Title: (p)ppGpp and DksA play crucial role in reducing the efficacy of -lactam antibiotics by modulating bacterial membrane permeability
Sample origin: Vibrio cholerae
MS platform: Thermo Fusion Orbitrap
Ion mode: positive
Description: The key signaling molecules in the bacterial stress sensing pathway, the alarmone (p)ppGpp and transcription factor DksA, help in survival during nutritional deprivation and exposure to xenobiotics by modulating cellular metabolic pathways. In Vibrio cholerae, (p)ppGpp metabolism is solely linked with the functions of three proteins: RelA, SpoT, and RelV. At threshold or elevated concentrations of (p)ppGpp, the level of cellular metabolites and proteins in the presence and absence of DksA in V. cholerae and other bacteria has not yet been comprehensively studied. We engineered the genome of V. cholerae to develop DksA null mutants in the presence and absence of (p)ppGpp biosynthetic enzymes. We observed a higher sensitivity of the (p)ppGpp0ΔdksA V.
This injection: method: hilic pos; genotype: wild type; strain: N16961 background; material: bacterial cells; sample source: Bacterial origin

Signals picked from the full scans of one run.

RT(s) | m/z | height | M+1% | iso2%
1143 | 116.017 | 2.6e4 | - | -
1143 | 115.088 | 9.4e3 | - | -
1143 | 151.975 | 5.6e3 | - | -
1143 | 234.917 | 5.5e3 | - | -
1145 | 127.087 | 9.3e3 | - | -
1145 | 374.686 | 7.7e3 | - | -
1145 | 121.101 | 5.5e3 | - | -
1147 | 113.071 | 1.1e4 | - | -
1150 | 221.154 | 9.3e3 | - | -
1150 | 116.107 | 7.0e3 | - | -
1150 | 170.859 | 6.6e3 | - | -
1150 | 380.707 | 5.9e3 | - | -
1152 | 236.113 | 7.6e3 | - | -
1152 | 122.089 | 6.1e3 | - | -
1154 | 271.227 | 1.4e4 | - | -
1154 | 378.681 | 6.7e3 | - | -
1156 | 131.082 | 2.9e4 | - | -
1156 | 170.129 | 5.6e3 | - | -
1158 | 125.071 | 1.5e4 | - | -
1158 | 176.093 | 1.2e4 | - | -
1158 | 118.094 | 8.3e3 | - | -
1158 | 160.097 | 6.6e3 | - | -
1158 | 323.299 | 5.7e3 | - | -
1158 | 165.091 | 5.7e3 | - | -
1159 | 99.055 | 7.1e3 | - | -
1159 | 101.071 | 7.0e3 | - | -
1159 | 97.040 | 6.5e3 | - | -
1159 | 444.405 | 6.5e3 | - | -
1159 | 236.831 | 6.0e3 | - | -
1161 | 297.217 | 2.7e4 | - | -
1161 | 195.123 | 1.7e4 | - | -
1161 | 190.957 | 7.5e3 | - | -
1161 | 421.322 | 7.0e3 | - | -
1161 | 124.059 | 6.7e3 | - | -
1161 | 290.277 | 6.2e3 | - | -
1161 | 227.175 | 5.8e3 | - | -
1161 | 368.722 | 5.8e3 | - | -
1163 | 318.843 | 1.1e4 | - | -
1163 | 272.222 | 9.5e3 | - | -
1163 | 386.694 | 6.9e3 | - | -
